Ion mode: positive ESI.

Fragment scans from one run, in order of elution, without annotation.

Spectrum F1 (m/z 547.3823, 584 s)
strong (>30%): 305.139
medium (5-30%): 306.146 323.150 226.952 489.805 336.810 323.175 301.820 288.922
weak (<5%): 336.786

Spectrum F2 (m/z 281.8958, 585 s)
strong (>30%): 280.099
medium (5-30%): 203.071 250.173 203.058 202.046 216.960 280.324 241.945 250.933 279.090

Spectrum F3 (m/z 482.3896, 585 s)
strong (>30%): 283.175 387.985 226.953 288.929
medium (5-30%): 396.997 278.900 470.660 283.194 209.200 366.832

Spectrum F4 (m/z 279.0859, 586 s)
strong (>30%): 201.047 219.058
medium (5-30%): 203.005 219.035 203.070 202.050 218.044 205.087 199.993 205.012

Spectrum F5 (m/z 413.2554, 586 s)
strong (>30%): 242.975 226.953 387.994 220.942 269.035 276.876 347.874 225.057 281.003 235.964

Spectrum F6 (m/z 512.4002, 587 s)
strong (>30%): 327.202 226.952 242.924 308.898 314.819 195.877 426.785 265.918 272.951 238.910

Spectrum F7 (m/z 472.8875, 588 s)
strong (>30%): 200.952 226.952 294.923
medium (5-30%): 336.925 288.934 201.960 254.887 404.919 368.982 199.133

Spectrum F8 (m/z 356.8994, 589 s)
strong (>30%): 220.939 288.919
medium (5-30%): 225.051 338.347 338.360 229.101 287.152 299.086 241.018 291.090

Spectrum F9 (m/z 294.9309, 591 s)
strong (>30%): 226.949 226.056 225.058
medium (5-30%): 244.895 222.084 279.205 215.120 237.171 195.906 203.116

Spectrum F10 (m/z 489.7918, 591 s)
strong (>30%): 288.921 226.951 216.923
medium (5-30%): 200.948 198.957 356.916 218.920 286.962 430.836 449.983

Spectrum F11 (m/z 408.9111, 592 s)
strong (>30%): 195.122 272.946 226.953 339.038 225.052 370.843 307.944 226.966 196.126
medium (5-30%): 218.926

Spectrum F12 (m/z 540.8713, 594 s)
strong (>30%): 336.927 200.952 226.952
medium (5-30%): 327.206 404.923 270.977 469.805 353.803 459.813 288.925

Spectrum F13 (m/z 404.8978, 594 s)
strong (>30%): 200.954 379.027 347.992 360.326
medium (5-30%): 225.057 262.085 387.354 402.779 258.962 200.988

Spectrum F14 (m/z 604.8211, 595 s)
strong (>30%): 226.951 200.952 288.917 536.860 304.966 288.922 398.829 361.028
medium (5-30%): 362.911 335.000

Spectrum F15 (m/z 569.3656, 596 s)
strong (>30%): 226.952 371.227
medium (5-30%): 362.927 216.924 376.919 301.210 430.921 225.047 232.914 256.966

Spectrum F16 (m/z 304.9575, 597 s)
strong (>30%): 245.117
medium (5-30%): 224.926 200.999 303.238 257.230 195.925 215.866 285.023 203.075 211.017

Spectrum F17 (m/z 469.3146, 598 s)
strong (>30%): 283.176 226.950 245.112 200.960
medium (5-30%): 292.929 294.918 197.019 244.942 413.266 288.920

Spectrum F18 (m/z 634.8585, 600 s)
strong (>30%): 226.952 430.915 362.926
medium (5-30%): 225.050 431.912 242.932 284.952 265.042 294.943 226.052

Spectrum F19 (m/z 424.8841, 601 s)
strong (>30%): 245.118 288.923 220.937
medium (5-30%): 239.147 239.135 195.120 355.949 245.099 263.134 289.929

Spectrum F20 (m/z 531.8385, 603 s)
strong (>30%): 200.953 226.952 225.056 198.955 471.797 490.811 465.216 336.807 226.898 464.879

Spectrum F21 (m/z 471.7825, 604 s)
strong (>30%): 200.952 208.883 226.952 469.333 294.916 469.318
medium (5-30%): 294.941 336.928 268.908 407.002

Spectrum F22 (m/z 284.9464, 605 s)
strong (>30%): 211.089 229.001 208.050 200.949 240.153 276.948 203.007 252.176 238.139 195.114

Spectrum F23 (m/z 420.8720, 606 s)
strong (>30%): 216.921 226.955 322.965
medium (5-30%): 198.955 355.008 286.986 250.996 280.896 299.232 305.131

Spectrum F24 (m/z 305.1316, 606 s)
strong (>30%): 245.115
medium (5-30%): 268.169 197.146 263.132 268.099 211.930 214.135 256.919 237.926 226.089

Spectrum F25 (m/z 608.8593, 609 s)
strong (>30%): 226.952 336.927 200.954 404.912
medium (5-30%): 472.908 225.050 198.954 336.908 472.884 594.952

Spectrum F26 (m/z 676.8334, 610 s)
strong (>30%): 200.952 226.952 404.912 430.914
medium (5-30%): 361.028 253.946 308.888 225.049 472.901 540.886

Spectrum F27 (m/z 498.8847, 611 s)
strong (>30%): 226.953
medium (5-30%): 227.955 283.170 362.954 225.056 300.894 362.941 293.036 225.073 244.019

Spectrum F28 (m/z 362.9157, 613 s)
strong (>30%): 226.954
medium (5-30%): 225.055 226.894 226.972 225.066 347.064 201.883 255.194 323.967 209.892

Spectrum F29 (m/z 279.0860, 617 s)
strong (>30%): 201.047 219.059
medium (5-30%): 202.052 210.971 250.189 213.046 220.054 198.018 221.229 261.228

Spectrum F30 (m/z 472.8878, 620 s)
strong (>30%): 200.952
medium (5-30%): 270.979 294.925 226.951 225.056 290.863 335.021 224.873 262.918 225.930

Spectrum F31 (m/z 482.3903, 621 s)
strong (>30%): 283.179 283.168 226.952 388.003 270.957 304.909 283.195 284.207
medium (5-30%): 308.897 383.357

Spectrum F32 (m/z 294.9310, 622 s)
strong (>30%): 225.053
medium (5-30%): 204.071 226.875 226.950 227.046 233.197 293.115 238.026 240.049 244.096

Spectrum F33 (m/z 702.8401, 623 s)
strong (>30%): 226.955 430.917
medium (5-30%): 362.919 498.913 418.878 225.053 200.957 288.921 362.949 457.890

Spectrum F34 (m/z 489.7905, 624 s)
strong (>30%): 226.952 288.924 216.923
medium (5-30%): 218.922 284.960 351.012 286.949 266.222 364.937 453.787

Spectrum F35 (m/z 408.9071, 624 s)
strong (>30%): 195.124 272.945 226.969 204.960
medium (5-30%): 226.965 225.055 407.287 271.874 312.946 223.098

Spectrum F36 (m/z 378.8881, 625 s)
strong (>30%): 195.127 254.886 337.976 254.922 296.936 264.901 208.883 280.874 214.981 295.934

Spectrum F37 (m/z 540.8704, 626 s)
strong (>30%): 226.955 336.932 200.948 200.963 225.056 327.205 330.847
medium (5-30%): 311.035 361.023 489.803

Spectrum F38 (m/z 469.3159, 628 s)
strong (>30%): 283.176 226.952 254.887 270.958 398.910 453.354 371.886 294.917
medium (5-30%): 392.838 390.935

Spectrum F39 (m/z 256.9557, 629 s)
strong (>30%): 255.177 240.028 239.146 198.207 196.064 234.968 235.106 219.881 228.099 241.004

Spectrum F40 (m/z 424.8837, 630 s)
strong (>30%): 245.119 288.923 220.934 239.148
medium (5-30%): 203.074 245.141 226.948 220.973 288.962 313.922

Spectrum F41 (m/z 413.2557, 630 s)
strong (>30%): 226.944 226.954 288.925 345.076 302.143 411.366 387.987 346.090 411.325 232.917

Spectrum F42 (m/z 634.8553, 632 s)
strong (>30%): 226.952 362.929
medium (5-30%): 430.920 225.050 226.972 361.028 457.892 220.885 226.987 292.922

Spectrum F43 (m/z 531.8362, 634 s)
strong (>30%): 226.951
medium (5-30%): 198.949 361.032 199.130 314.808 374.886 314.822 262.919 329.216 471.799

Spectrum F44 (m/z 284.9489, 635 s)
strong (>30%): 245.118 208.951 250.183 203.034 205.100 211.944 196.133 236.874 205.153 231.028

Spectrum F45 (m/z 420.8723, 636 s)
strong (>30%): 226.951 216.923 264.909 216.937 225.062 300.919
medium (5-30%): 288.919 236.943 274.171 284.956

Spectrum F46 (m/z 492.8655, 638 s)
strong (>30%): 288.923
medium (5-30%): 226.954 225.056 357.153 356.913 465.789 355.852 280.997 378.984 357.135

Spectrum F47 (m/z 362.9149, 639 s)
strong (>30%): 226.951 225.051
medium (5-30%): 295.956 225.064 316.865 240.875 267.959 225.928 258.967 294.944

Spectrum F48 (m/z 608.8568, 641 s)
strong (>30%): 200.953 336.929 226.952 225.055 226.965 309.281 404.914
medium (5-30%): 294.927 265.057 227.953

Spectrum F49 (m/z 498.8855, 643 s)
strong (>30%): 226.953
medium (5-30%): 225.058 283.182 294.941 361.030 362.869 293.047 362.925 428.918 362.912

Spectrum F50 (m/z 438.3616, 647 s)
strong (>30%): 239.152
medium (5-30%): 300.898 232.904 226.955 236.912 344.977 409.934 306.994 381.938 332.061

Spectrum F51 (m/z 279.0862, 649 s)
strong (>30%): 201.046 219.057
medium (5-30%): 202.049 205.017 220.066 202.999 221.936 220.038 198.913 219.076

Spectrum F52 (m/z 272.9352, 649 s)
strong (>30%): 225.051 226.053 227.054 199.053 239.990
medium (5-30%): 214.077 201.004 232.933 239.213 205.078

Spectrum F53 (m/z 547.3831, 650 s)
strong (>30%): 305.142 226.953
medium (5-30%): 323.147 306.144 362.928 336.803 226.981 285.852 435.277 232.905

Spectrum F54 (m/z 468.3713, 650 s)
strong (>30%): 283.169 226.953 272.944 371.936 262.907 413.374 194.938 294.926 435.317 284.195

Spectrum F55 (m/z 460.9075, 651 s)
strong (>30%): 226.951 198.959 260.921
medium (5-30%): 219.059 338.901 250.930 364.006 224.919 254.950 265.042

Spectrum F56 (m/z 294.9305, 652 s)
strong (>30%): 226.954 225.051 293.178 203.086
medium (5-30%): 226.041 279.238 204.944 211.111 227.960 263.047

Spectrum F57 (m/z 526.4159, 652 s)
strong (>30%): 327.203 226.953 198.958
medium (5-30%): 523.600 257.250 343.882 444.989 481.851 285.284 242.924

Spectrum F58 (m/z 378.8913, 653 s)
strong (>30%): 195.125 337.974 359.259 332.996
medium (5-30%): 292.840 336.020 371.775 280.898 322.944 231.890

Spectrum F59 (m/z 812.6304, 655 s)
strong (>30%): 197.081 226.953
medium (5-30%): 237.113 795.635 198.082
weak (<5%): 225.046 367.228 237.101 226.976 424.897

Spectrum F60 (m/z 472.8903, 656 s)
strong (>30%): 200.954 226.953 225.057 294.923
medium (5-30%): 295.923 275.893 270.974 456.242 316.046 226.899

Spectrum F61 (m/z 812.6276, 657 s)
strong (>30%): 197.081
medium (5-30%): 226.952 198.084 198.094 795.633 237.113 263.127 200.953 231.104 796.629

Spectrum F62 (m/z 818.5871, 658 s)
strong (>30%): 226.953 818.588
medium (5-30%): 200.958 198.956 430.908 294.930 816.934 498.975 420.890 288.928

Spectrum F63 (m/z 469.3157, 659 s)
strong (>30%): 200.952 262.923 294.921 226.952 283.173 284.187 292.927 331.919 254.889 283.207

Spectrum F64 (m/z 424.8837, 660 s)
strong (>30%): 245.119 288.921 239.148
medium (5-30%): 203.072 220.929 357.148 246.123 407.347 203.084 226.954

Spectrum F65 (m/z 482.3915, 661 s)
strong (>30%): 283.178
medium (5-30%): 225.051 226.951 284.184 195.125 361.026 218.922 367.053 242.958 467.349

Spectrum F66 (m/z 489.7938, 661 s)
strong (>30%): 226.951 288.918 216.924 327.013
medium (5-30%): 225.051 284.961 422.882 322.962 374.901 422.997

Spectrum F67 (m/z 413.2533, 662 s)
strong (>30%): 226.953 387.992 210.973 413.252 397.274 225.049 343.129 226.971
medium (5-30%): 369.980 335.695

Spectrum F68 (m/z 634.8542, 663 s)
strong (>30%): 226.951 362.925 430.911
medium (5-30%): 225.057 198.955 363.928 242.928 393.871 457.892 234.929

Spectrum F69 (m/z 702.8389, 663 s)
strong (>30%): 226.952 430.912 362.928 498.908
medium (5-30%): 225.055 566.888 216.922 566.864 513.940 361.001

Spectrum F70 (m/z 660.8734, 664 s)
strong (>30%): 226.954
medium (5-30%): 288.928 294.905 218.921 361.027 247.037 294.919 528.047 241.031 439.194

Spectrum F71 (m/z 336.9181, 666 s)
strong (>30%): 225.054 254.889 208.882 290.934
medium (5-30%): 295.926 295.898 296.935 213.030 311.021 335.125

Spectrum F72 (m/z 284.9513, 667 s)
strong (>30%): 216.923 218.919 241.161 226.887 210.966 268.142 212.941 221.043 244.900 250.182

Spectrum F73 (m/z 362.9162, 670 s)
strong (>30%): 226.951
medium (5-30%): 225.051 225.055 256.968 294.947 301.198 226.056 229.145 266.940 324.947

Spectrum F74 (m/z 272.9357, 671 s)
strong (>30%): 225.053
medium (5-30%): 211.003 198.125 255.204 219.214 198.050 227.184 271.322 197.193 201.004

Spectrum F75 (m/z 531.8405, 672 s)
strong (>30%): 226.948 336.804 198.960 471.804 489.814 200.952 471.781 326.882 472.798 489.787

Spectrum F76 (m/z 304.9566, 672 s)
strong (>30%): 245.116
medium (5-30%): 227.150 269.138 197.168 210.980 219.210 202.914 229.187 257.990 211.024

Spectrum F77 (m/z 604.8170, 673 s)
strong (>30%): 226.951 226.962 288.921
medium (5-30%): 361.024 412.968 336.930 336.806 225.055 489.806 247.035

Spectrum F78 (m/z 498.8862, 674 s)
strong (>30%): 226.951
medium (5-30%): 362.924 226.972 361.029 283.176 225.054 284.172 497.350
weak (<5%): 330.853 330.842

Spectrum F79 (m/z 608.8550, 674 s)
strong (>30%): 226.952 336.928 200.951 404.915
medium (5-30%): 225.050 256.961 407.023 430.917 267.925 370.924

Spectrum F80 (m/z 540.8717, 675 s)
strong (>30%): 226.949 327.201 336.929 200.953 404.912
medium (5-30%): 379.015 198.956 327.016 199.985 335.036

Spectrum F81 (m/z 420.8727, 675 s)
strong (>30%): 226.951 216.922
medium (5-30%): 218.922 301.120 322.966 211.200 217.109 239.128 225.053 234.836

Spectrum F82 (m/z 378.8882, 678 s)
strong (>30%): 337.977 195.124 296.938 242.929 297.940 250.088 208.879 254.896
medium (5-30%): 298.967 198.132

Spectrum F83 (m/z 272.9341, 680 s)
strong (>30%): 225.055 256.261 203.123
medium (5-30%): 271.193 228.096 215.089 254.217 251.008 271.206 204.918

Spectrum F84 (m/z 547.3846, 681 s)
strong (>30%): 305.140
medium (5-30%): 323.150 305.158 226.953 489.809 306.140 318.798 490.811 336.802
weak (<5%): 323.172

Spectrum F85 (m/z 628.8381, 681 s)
strong (>30%): 226.951 424.896 424.905 288.922
medium (5-30%): 569.381 226.979 225.052 220.933 371.158 220.965

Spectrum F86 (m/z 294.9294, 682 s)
strong (>30%): 225.053 226.951 226.961 203.076 203.112
medium (5-30%): 225.076 264.203 221.136 277.178 215.902

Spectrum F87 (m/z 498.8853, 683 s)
strong (>30%): 226.951
medium (5-30%): 225.050 283.175 362.928 226.058 226.983 331.922 227.954
weak (<5%): 294.936 430.896

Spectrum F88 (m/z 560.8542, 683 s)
strong (>30%): 288.920 226.953 225.052
medium (5-30%): 508.915 218.919 265.046 444.809 497.989 361.046 449.867

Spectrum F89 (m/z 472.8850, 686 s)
strong (>30%): 200.950 226.958 294.920 226.968 284.951
medium (5-30%): 226.947 336.928 288.922 242.927 470.331

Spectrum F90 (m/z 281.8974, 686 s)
strong (>30%): 280.099 250.180
medium (5-30%): 219.077 203.073 202.049 201.049 225.115 280.122 250.080 204.080

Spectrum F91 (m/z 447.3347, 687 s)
strong (>30%): 226.953 242.924 318.925 444.773 335.030 199.985 314.166
medium (5-30%): 218.933 267.075 284.866

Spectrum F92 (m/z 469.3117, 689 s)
strong (>30%): 283.177
medium (5-30%): 262.927 332.939 222.878 420.883 246.121 380.835 195.118 303.188 426.012

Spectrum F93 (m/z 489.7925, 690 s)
strong (>30%): 226.951 216.928 288.922 198.956
medium (5-30%): 300.902 225.056 216.941 254.979 284.961 200.953

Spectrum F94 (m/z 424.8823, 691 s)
strong (>30%): 245.117 239.150
medium (5-30%): 288.923 203.074 220.934 218.915 331.930 263.133 246.120 328.925

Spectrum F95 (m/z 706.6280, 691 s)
strong (>30%): 226.954 242.926
medium (5-30%): 409.384 327.305 203.183 285.258 362.925 271.262 366.974 431.920

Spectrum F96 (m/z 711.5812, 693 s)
strong (>30%): 226.951 225.053
medium (5-30%): 227.958 288.918 216.925 362.918 301.214 368.885 232.910 242.927

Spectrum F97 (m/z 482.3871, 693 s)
strong (>30%): 283.179 226.959
medium (5-30%): 225.057 278.966 211.210 346.888 246.955 280.889 284.184 369.974

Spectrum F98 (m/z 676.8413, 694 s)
strong (>30%): 226.953
medium (5-30%): 226.979 495.270 200.958 472.893 430.907 472.905 462.927 663.459 242.934

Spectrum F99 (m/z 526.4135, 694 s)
strong (>30%): 327.200 226.954 198.957 225.054
medium (5-30%): 227.969 424.902 431.928 257.253 458.846 483.902

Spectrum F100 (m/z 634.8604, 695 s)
strong (>30%): 226.953 362.936 430.915 362.913
medium (5-30%): 497.004 430.897 294.946 331.925 225.050 431.927
